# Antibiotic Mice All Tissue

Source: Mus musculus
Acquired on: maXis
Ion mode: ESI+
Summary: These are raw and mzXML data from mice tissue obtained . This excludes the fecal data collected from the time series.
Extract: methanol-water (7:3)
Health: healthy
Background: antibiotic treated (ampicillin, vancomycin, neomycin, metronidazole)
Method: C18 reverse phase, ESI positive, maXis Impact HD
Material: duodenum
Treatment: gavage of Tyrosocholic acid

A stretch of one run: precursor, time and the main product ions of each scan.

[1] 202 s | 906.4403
strong (>30%): 656.2889 674.3032 906.4401
medium (5-30%): 344.1866 401.2034 416.1761 527.2488 545.2518 635.2881 787.3826

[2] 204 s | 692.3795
strong (>30%): 240.1321 342.1270 360.1375 413.1703 431.1761
medium (5-30%): 187.1062 241.0811 259.0922 689.3660 690.3271

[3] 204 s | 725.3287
strong (>30%): 120.0855 129.1048 288.1035 291.1648 725.3303
medium (5-30%): 174.0572 204.1323 229.1226 244.1369 438.2416

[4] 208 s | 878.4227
strong (>30%): 431.2139 448.2146 878.4251
medium (5-30%): 136.0768 213.0887 278.1098 314.1335 413.2034 432.2170 545.2574

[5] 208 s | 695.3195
strong (>30%): 175.1060 203.1010 242.1105 260.1219 330.1681 345.2113 373.2085 374.2110 472.2783 695.3226

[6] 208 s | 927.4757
strong (>30%): 471.2544 927.4758
medium (5-30%): 243.1331 244.1302 344.1464 357.1862 440.2141 472.2385 781.4141 782.4077

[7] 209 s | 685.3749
strong (>30%): 200.1032 217.1303 229.1519 328.1657 346.1661 425.1755 500.2692 538.2693 555.2880 668.3679

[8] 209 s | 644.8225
strong (>30%): 214.1193 232.1411 285.1563 529.2291
medium (5-30%): 186.0899 197.0923 400.1862 430.1554 512.2026 628.2964

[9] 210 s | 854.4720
strong (>30%): 538.2654 555.2900 651.3502 668.3754 669.3787
medium (5-30%): 556.2980 623.3596 640.3776 668.2184 854.4753

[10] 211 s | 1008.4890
strong (>30%): 279.1318 408.1730 502.2466 601.3113 631.2948 730.3563 731.3636 1008.4803
medium (5-30%): 484.2345 712.3605

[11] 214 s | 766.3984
strong (>30%): 342.1739 441.2430 486.2554 528.2770 764.3868 766.3884
medium (5-30%): 156.0769 214.1154 228.1347 510.2608

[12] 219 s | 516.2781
strong (>30%): 110.0725 129.1007 155.0821 173.1275 187.1082 201.1210 215.1394 229.1178 243.1301
medium (5-30%): 205.1028

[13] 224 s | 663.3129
strong (>30%): 303.1307 628.3458
medium (5-30%): 175.1150 202.0824 361.1831 386.1650 404.1726 517.2114 629.3521 663.3145

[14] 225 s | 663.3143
strong (>30%): 187.1079 303.1267 361.1826 628.3431 629.3396
medium (5-30%): 215.1377 275.1320 330.1997 368.1611 517.2086

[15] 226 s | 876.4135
strong (>30%): 341.1425 876.4100
medium (5-30%): 129.1038 243.1411 244.1278 323.1449 358.1749 514.2164 644.3079 874.4506

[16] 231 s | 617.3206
strong (>30%): 129.1010 199.1800 200.1009 215.1406 229.1503 231.0988 243.1340 271.1787 345.1791 615.3386

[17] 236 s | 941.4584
strong (>30%): 741.3414 742.3497 941.4655
medium (5-30%): 211.1426 298.1713 374.2089 503.2480 531.2037 574.3168 685.3421

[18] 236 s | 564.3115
strong (>30%): 120.0794 129.1006 136.0748 185.1613 217.0813 226.1532 245.0741 272.1579 492.2920 520.2755

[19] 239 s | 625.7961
strong (>30%): 622.0286 623.0342
medium (5-30%): 86.0970 120.0825 129.1037 173.1294 185.1634 187.1093 213.1605 624.0337

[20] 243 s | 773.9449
strong (>30%): 480.2768
medium (5-30%): 462.2659 463.2698 481.2804 482.2795 498.2878 499.2900 516.2976
weak (<5%): 126.0215 337.2506

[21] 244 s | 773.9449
strong (>30%): 480.2746
medium (5-30%): 462.2635 463.2683 481.2783 482.2770 498.2848 499.2889 516.2960
weak (<5%): 126.0217 517.2979

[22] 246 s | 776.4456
strong (>30%): 480.2753 481.2787
medium (5-30%): 462.2650 463.2673 482.2766 498.2866 499.2882 516.2968
weak (<5%): 126.0214 337.2512

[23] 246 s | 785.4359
strong (>30%): 480.2751 538.2820
medium (5-30%): 126.0243 462.2653 481.2811 482.2777 498.2834 499.2856 516.2922 539.2831

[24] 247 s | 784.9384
strong (>30%): 480.2752 481.2779 538.2784
medium (5-30%): 126.0219 462.2619 463.2642 482.2841 498.2847 499.2873 539.2826

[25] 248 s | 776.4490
strong (>30%): 480.2758 481.2787
medium (5-30%): 126.0214 462.2654 463.2690 482.2782 498.2869 499.2923 516.2972
weak (<5%): 337.2501

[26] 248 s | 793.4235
strong (>30%): 462.2672 480.2711 481.2809
medium (5-30%): 373.2634 463.2652 482.2806 483.2954 498.2886 499.2869 538.2787

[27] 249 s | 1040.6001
strong (>30%): 480.2791 481.2834 498.2897 538.2829 1031.5909
medium (5-30%): 516.2895 517.3023 1032.5781 1032.6218 1033.5972

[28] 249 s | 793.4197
strong (>30%): 462.2668 480.2794 481.2842
medium (5-30%): 120.0793 463.2573 473.2727 482.2743 498.2804 499.2859 538.2795

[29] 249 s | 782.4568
strong (>30%): 480.2762 498.2869 538.2786
medium (5-30%): 462.2652 463.2668 481.2782 482.2788 499.2903 516.2959 539.2866

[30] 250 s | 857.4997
strong (>30%): 462.2691 480.2751 498.2816 599.8629
medium (5-30%): 454.2585 455.2667 481.2776 482.2743 516.2939 600.3572
